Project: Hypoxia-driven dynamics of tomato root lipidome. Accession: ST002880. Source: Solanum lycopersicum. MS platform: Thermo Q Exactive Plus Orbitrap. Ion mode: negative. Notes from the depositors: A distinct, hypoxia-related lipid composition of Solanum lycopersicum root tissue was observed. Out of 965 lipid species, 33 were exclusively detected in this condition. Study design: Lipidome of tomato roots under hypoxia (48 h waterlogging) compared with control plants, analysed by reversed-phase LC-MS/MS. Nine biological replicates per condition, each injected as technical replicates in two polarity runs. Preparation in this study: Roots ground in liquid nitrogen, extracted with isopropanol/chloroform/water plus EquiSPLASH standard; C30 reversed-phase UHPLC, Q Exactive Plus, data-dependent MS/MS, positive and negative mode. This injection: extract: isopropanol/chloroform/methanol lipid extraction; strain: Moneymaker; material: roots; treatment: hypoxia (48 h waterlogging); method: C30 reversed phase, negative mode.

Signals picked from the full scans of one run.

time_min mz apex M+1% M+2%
7.27 130.9277 2.0e5 - -
7.34 118.9228 5.3e5 - -
7.34 134.8934 4.4e5 - -
7.34 144.9165 8.1e4 - -
7.35 131.9143 2.7e5 - -
7.35 115.9603 7.4e4 - -
7.36 113.0229 9.8e4 - -
7.37 115.9157 7.6e4 - -
7.42 118.9228 5.3e5 - -
7.42 100.9245 2.8e5 - -
7.42 115.9152 9.7e4 - -
7.42 144.9783 7.1e4 - -
7.43 130.9276 2.0e5 - -
7.44 131.9143 2.6e5 - -
7.44 115.8785 7.9e4 - -
7.44 112.9449 7.6e4 - -
7.44 144.8653 7.2e4 - -
7.46 610.4088 6.2e4 33 -
7.48 145.0494 2.5e5 10 -
7.48 131.0337 1.5e5 - -
7.48 293.1758 1.3e5 - -
7.48 113.0229 1.1e5 - -
7.48 145.0859 8.3e4 - -
7.48 128.9272 7.0e4 - -
7.50 112.9804 9.9e4 - -
7.50 128.0340 9.2e4 - -
7.51 100.9245 3.1e5 - -
7.51 112.9459 7.7e4 - -
7.51 115.8796 7.3e4 - -
7.51 115.9605 6.2e4 - -
7.52 144.8657 6.6e4 - -
7.54 130.9277 2.1e5 - -
7.54 118.9314 6.5e4 - -
7.54 158.9674 5.6e4 - -
7.55 101.9323 3.3e5 - -
7.55 144.9164 1.1e5 - -
7.55 112.9803 1.0e5 - -
7.55 115.9152 9.7e4 - -
7.55 118.9351 9.3e4 - -
7.55 116.9237 6.4e4 - -
7.56 115.9594 8.7e4 13 -
7.56 144.9787 7.8e4 - -
7.57 605.4060 1.9e5 38 10
7.59 131.9143 2.9e5 - -
7.60 144.9282 9.3e4 - -
7.61 117.9177 3.9e5 - -
7.61 130.9277 2.6e5 - -
7.61 101.9227 1.0e5 - -
7.61 115.9154 9.2e4 - -
7.61 655.4431 7.6e4 51 -
7.61 115.9604 7.5e4 - -
7.61 158.9676 5.9e4 - -
7.62 102.9305 9.2e4 - -
7.63 792.4822 2.5e5 - -
7.63 112.9803 1.0e5 - -
7.65 112.9458 8.8e4 - -
7.65 115.9151 8.3e4 - -
7.66 100.9245 2.6e5 - -
7.66 793.4854 1.1e5 37 -
7.67 134.8936 3.4e5 - -
7.68 144.9792 6.5e4 - -
7.69 130.9277 1.8e5 - -
7.69 580.3619 1.5e5 29 -
7.69 113.0230 1.2e5 - -
7.69 147.9200 9.9e4 - -
7.70 112.9458 7.7e4 - -
7.70 144.8669 5.8e4 - -
7.72 134.8933 4.4e5 - -
7.72 522.3564 3.1e5 31 6
7.74 101.9323 2.8e5 - -
7.74 113.0228 1.2e5 - -
7.75 113.9248 5.3e5 - -
7.77 100.9245 2.7e5 - -
7.77 112.9460 8.2e4 - -
7.79 134.8934 4.3e5 - -
7.79 117.9177 3.3e5 - -
7.79 134.9205 1.3e5 - -
7.79 210.9158 1.0e5 - -
7.79 117.9237 9.2e4 - -
7.79 144.9170 8.3e4 - -
7.79 734.4765 6.4e4 63 27
7.82 112.9802 9.6e4 - -
7.84 142.9278 5.3e5 3 -
7.84 117.9177 3.3e5 - -
7.85 118.9229 5.0e5 - -
7.86 100.9245 2.7e5 - -
7.87 113.9248 5.3e5 - -
7.87 840.5397 6.5e4 - -
7.87 112.9804 9.4e4 - -
7.88 115.9607 5.6e4 - -
7.89 115.9154 7.4e4 - -
7.90 134.8936 3.8e5 - -
7.90 112.9449 8.8e4 - -
7.92 149.9357 4.2e5 - -
7.92 117.9177 3.3e5 - -
7.92 115.9155 6.7e4 - -
7.93 327.2905 9.8e4 - -
7.95 704.4298 1.6e5 48 10
7.98 130.9277 1.9e5 - -
7.98 113.0231 1.3e5 - -
7.98 144.9169 8.3e4 - -
7.98 144.9789 6.1e4 14 -
7.99 112.9798 1.2e5 - -
8.00 158.9896 8.1e4 - -
8.00 115.8800 5.7e4 - -
8.01 100.9245 2.7e5 - -
8.01 115.9151 8.1e4 - -
8.01 117.9177 3.5e5 - -
8.01 144.8656 6.3e4 - -
8.03 669.4586 1.5e5 37 13
8.09 144.9797 5.9e4 - -
8.10 113.9248 5.1e5 - -
8.10 101.9400 1.3e5 - -
8.10 113.0236 1.2e5 - -
8.10 399.3480 6.3e4 - -
8.13 158.9896 7.7e4 - -
8.15 113.0222 1.0e5 - -
8.15 144.8658 5.5e4 - -
8.15 428.1870 2.8e5 - -
8.15 112.9451 1.3e5 - -
8.16 112.9801 1.3e5 - -
8.16 115.9155 7.4e4 - -
8.16 158.9675 6.1e4 - -
8.16 752.4872 5.5e4 - -
8.17 542.1645 8.0e4 - -
8.19 113.0236 1.5e5 - -
8.20 101.9323 2.7e5 - -
8.21 112.9456 1.2e5 - -
8.21 100.9245 2.6e5 - -
8.21 113.0223 1.2e5 - -
8.21 112.9808 1.1e5 - -
8.22 794.4981 6.8e4 53 -
8.25 101.9226 8.0e4 - -
8.25 144.9165 7.4e4 - -
8.25 115.9153 7.0e4 - -
8.26 271.0161 6.2e4 - -
8.27 280.8983 7.5e4 - -
8.27 334.8546 5.5e4 - -
8.28 248.9602 1.4e5 - -
8.28 112.9464 9.2e4 - -
8.28 336.8555 8.3e4 - -
8.28 333.8559 5.7e4 - -
8.29 100.9245 2.4e5 - -
8.29 113.0232 1.8e5 - -
8.29 593.4059 1.5e5 35 -
8.29 429.1896 9.4e4 21 -
8.29 115.9590 6.5e4 - -
8.30 113.9248 4.8e5 - -
8.30 383.1895 1.9e5 19 -
8.30 159.0383 6.6e4 - -
8.30 953.5478 5.4e4 58 -
8.32 134.8934 4.7e5 - -
8.32 142.9278 4.4e5 - -
8.32 160.9727 3.4e5 4 5
8.32 112.9802 1.4e5 - -
8.32 160.9782 1.2e5 - -
8.32 134.9205 1.1e5 - -
8.32 158.9674 7.6e4 - -
8.32 115.9154 6.6e4 - -
8.32 158.9689 5.9e4 - -
8.32 187.8879 5.9e4 - -
8.33 149.9357 4.4e5 3 -
8.33 112.9451 1.4e5 - -
8.33 158.9093 6.5e4 - -
8.34 113.9248 4.6e5 - -
8.35 134.8936 3.6e5 - -
8.39 100.9245 2.1e5 - -
8.39 158.9896 1.1e5 - -
8.43 127.0387 5.4e4 - -
8.44 134.8935 2.6e5 - -
8.45 142.9281 3.3e5 - -
8.46 112.9448 1.1e5 - -
8.48 112.9804 1.4e5 - -
8.48 261.9141 8.2e4 - -
8.49 624.4246 3.0e5 42 6
8.49 100.9245 2.1e5 - -
8.49 113.0228 1.6e5 - -
8.49 121.0281 1.5e5 - -
8.51 113.9248 3.4e5 - -
8.51 619.4214 2.2e5 40 13
8.51 146.9222 1.2e5 - -
8.56 112.9803 1.4e5 - -
8.59 115.9151 7.2e4 - -
8.59 115.8792 6.7e4 - -
8.60 134.8937 2.9e5 - -
8.60 112.9457 1.3e5 - -
8.60 144.9164 6.1e4 - -
8.60 115.8781 5.5e4 - -
8.61 113.9248 4.6e5 - -
8.61 837.4826 1.6e5 63 21
8.61 336.8555 8.2e4 16 -
8.63 201.8583 7.4e4 - -
8.64 113.0221 1.2e5 - -
8.64 160.9344 9.2e4 - -
8.64 117.0543 5.5e4 - -
8.65 142.9278 4.4e5 - -
8.65 118.9230 3.7e5 - -
8.65 853.4872 3.0e5 53 15
8.65 100.9245 2.5e5 - -
8.65 199.8503 2.3e5 - -
8.65 115.9153 6.6e4 - -
8.65 143.0702 6.4e4 - -
8.65 115.9593 6.2e4 - -
8.65 200.8509 5.9e4 - -
8.65 160.8915 5.7e4 - -
8.65 144.9165 5.6e4 - -
8.67 303.8984 3.1e5 - -
8.67 113.0234 1.5e5 - -
8.67 417.8757 7.6e4 - -
8.68 112.9449 1.2e5 - -
8.69 112.9802 1.4e5 - -
8.70 257.9084 1.5e5 - -
8.73 594.3778 7.0e4 - -
8.73 115.9157 5.5e4 - -
8.77 118.9229 3.2e5 - -
8.77 633.4371 6.2e4 51 -
8.77 115.9153 5.6e4 - -
8.78 113.0223 1.2e5 - -
8.79 158.9896 9.0e4 - -
8.80 113.0233 1.4e5 - -
8.81 113.9248 4.1e5 - -
8.81 115.9152 6.2e4 - -
8.82 112.9802 1.4e5 - -
8.83 142.9278 4.0e5 - -
8.83 112.9808 1.2e5 - -
8.84 304.8984 7.8e4 - -
8.89 176.9122 5.4e4 - -
8.91 113.0239 1.1e5 - -
8.92 341.3060 7.3e4 - -
8.92 144.9165 6.3e4 - -
8.93 112.9452 1.3e5 - -
8.95 113.9248 4.6e5 - -
8.95 142.9278 4.5e5 - -
8.95 118.9228 3.7e5 - -
8.95 130.9277 1.9e5 - -
8.95 112.9801 1.5e5 - -
8.95 119.9230 5.6e4 - -
8.97 101.9323 2.7e5 - -
8.97 607.4216 1.6e5 35 -
8.97 115.8788 6.3e4 - -
8.97 333.8559 5.9e4 - -
8.98 144.9173 6.0e4 - -
8.99 144.9167 5.9e4 - -
9.00 334.8546 5.9e4 - -
9.01 144.9282 6.6e4 - -
9.01 127.0387 5.4e4 - -
9.03 115.9150 7.2e4 - -
9.03 158.9681 6.1e4 - -
9.04 117.9177 2.9e5 - -
9.04 131.9143 2.2e5 - -
9.04 138.0184 1.2e5 - -
9.06 113.9248 4.7e5 - -
9.06 121.0281 1.7e5 - -
9.06 157.0495 6.7e4 - -
9.06 158.9808 5.7e4 - -
9.07 765.4713 7.3e4 46 -
9.07 271.0160 5.8e4 - -
9.07 159.0386 5.8e4 - -
9.07 144.9786 5.6e4 - -
9.08 144.9164 5.8e4 - -
9.12 112.9803 1.3e5 - -
9.12 115.9150 6.9e4 - -
9.14 112.9805 1.4e5 - -
9.14 158.9689 6.3e4 - -
9.15 113.0236 1.3e5 - -
9.15 158.9895 7.7e4 - -
9.15 144.9166 5.9e4 - -
9.16 113.9248 4.6e5 - -
9.18 100.9245 2.5e5 - -
9.18 134.9205 1.0e5 - -
9.18 115.9153 6.4e4 - -
9.18 619.4214 2.1e5 - -
9.18 158.9812 6.2e4 - -
9.20 797.5169 9.2e4 32 -
9.22 477.3947 7.2e4 29 -
9.23 796.5135 1.7e5 - -
9.23 158.9895 8.4e4 - -
9.23 146.9221 7.0e4 - -
9.24 113.0238 1.1e5 - -
9.25 620.4249 9.2e4 28 -
9.25 115.8796 5.7e4 - -
9.25 156.9799 4.9e5 - -
9.25 113.9248 4.5e5 - -
9.25 149.9357 3.5e5 - -
9.25 158.9674 7.0e4 - -
9.25 144.9282 6.2e4 - -
9.27 142.9278 4.4e5 - -
9.27 113.0229 1.6e5 - -
9.27 115.9151 7.2e4 - -
9.27 115.9593 6.4e4 - -
9.27 144.9164 5.9e4 - -
9.27 159.0396 5.8e4 - -
9.27 144.9174 5.7e4 - -
9.32 113.9875 4.8e5 - -
9.32 112.9802 1.7e5 - -
9.32 829.4874 5.6e4 55 -
9.33 112.9453 1.4e5 - -
9.33 158.9896 9.7e4 - -
9.33 182.9877 9.4e4 - -
9.35 231.9313 1.4e5 - -
9.35 114.9884 1.1e5 - -
9.35 194.0814 7.9e4 - -
9.35 180.9723 7.4e4 - -
9.35 206.9721 6.0e4 - -
9.35 248.9602 1.9e5 5 -
9.36 116.9196 3.9e5 - -
9.37 158.9897 9.4e4 - -
9.38 112.9805 1.4e5 - -
9.38 633.4371 9.6e4 46 12
9.38 112.9456 1.2e5 - -
9.40 113.0231 1.7e5 - -
9.43 112.9445 1.0e5 - -
9.44 638.4402 1.3e5 43 12
9.45 112.9799 1.3e5 - -
9.45 113.0221 7.4e4 - -
9.48 158.9897 8.5e4 - -
9.54 146.9222 1.1e5 - -
9.54 708.4612 9.3e4 - -
9.56 839.4981 1.7e5 53 19
9.56 112.9443 8.5e4 - -
9.58 113.0241 7.4e4 - -
9.58 142.9278 2.4e5 - -
9.58 109.1778 7.4e4 - -
9.59 817.4872 1.5e5 47 15
9.59 109.0663 1.3e5 - -
9.60 149.9357 3.1e5 - -
9.65 134.8933 3.3e5 - -
9.65 113.0235 1.4e5 - -
9.69 334.8546 6.3e4 - -
9.70 336.8555 9.8e4 14 48
9.70 112.9461 9.5e4 - -
9.70 160.8916 5.7e4 - -
9.70 115.9149 5.5e4 - -
9.71 222.8777 4.3e5 - -
9.71 621.4371 3.8e5 39 11
9.71 113.9248 3.7e5 - -
9.71 149.9357 3.4e5 - -
9.71 200.8581 3.0e5 - -
9.71 219.8781 2.9e5 - -
9.71 216.8790 2.5e5 - -
9.71 117.9177 2.4e5 - -
9.71 259.9005 1.7e5 9 -
9.71 224.8798 1.7e5 - -
9.71 136.8904 1.6e5 - -
9.71 221.8783 1.6e5 - -
9.71 218.8774 1.5e5 - -
9.71 113.0229 1.4e5 - -
9.71 190.8875 1.2e5 - -
9.71 838.4327 9.7e4 45 17
9.71 691.4342 8.5e4 - -
9.71 187.8879 8.1e4 - -
9.71 135.8935 6.5e4 - -
9.71 122.0233 5.7e4 - -
9.71 201.8583 5.7e4 - -
9.71 333.8559 5.7e4 - -
9.73 220.8769 3.0e5 - -
9.73 256.9061 8.7e4 - -
9.73 188.8869 8.1e4 - -
9.73 184.8889 6.7e4 - -
9.73 330.8568 5.8e4 - -
9.75 117.9177 2.0e5 - -
9.76 112.9804 1.2e5 - -
9.76 112.9807 9.4e4 - -
9.76 791.4949 6.9e4 51 -
9.78 147.9200 7.2e4 - -
9.79 112.9449 1.3e5 - -
9.79 806.4972 6.0e4 55 -
9.80 112.9800 1.4e5 - -
9.80 770.4980 1.3e5 46 -
9.81 817.4869 8.4e4 50 -
9.82 113.0233 1.3e5 - -
9.84 810.5290 1.0e5 62 17
9.85 117.9177 1.9e5 - -
9.85 112.9803 1.4e5 - -
9.86 158.9896 8.9e4 - -
9.89 789.5159 1.0e5 49 14
9.90 113.0227 1.7e5 - -
9.90 112.9802 1.4e5 - -
9.90 112.9874 1.2e5 - -
9.90 115.9592 5.7e4 - -
9.91 113.9875 4.5e5 - -
9.91 100.9245 2.3e5 - -
9.91 138.0184 1.2e5 - -
9.91 118.9351 8.5e4 - -
9.91 112.9894 7.1e4 - -
9.91 158.9675 5.5e4 - -
9.94 113.9248 3.9e5 - -
9.94 160.9344 9.6e4 - -
9.94 784.5135 8.6e4 34 -
9.94 334.8546 5.5e4 - -
9.96 772.5135 2.1e5 44 15
9.96 113.0238 1.2e5 - -
9.96 115.9150 6.2e4 - -
9.97 134.8937 1.9e5 - -
9.97 144.9161 5.6e4 - -
9.98 256.9061 6.5e4 - -
9.99 214.9087 6.2e4 - -
10.00 113.0227 1.4e5 - -
10.00 117.9237 8.7e4 - -
10.01 117.9177 2.7e5 - -
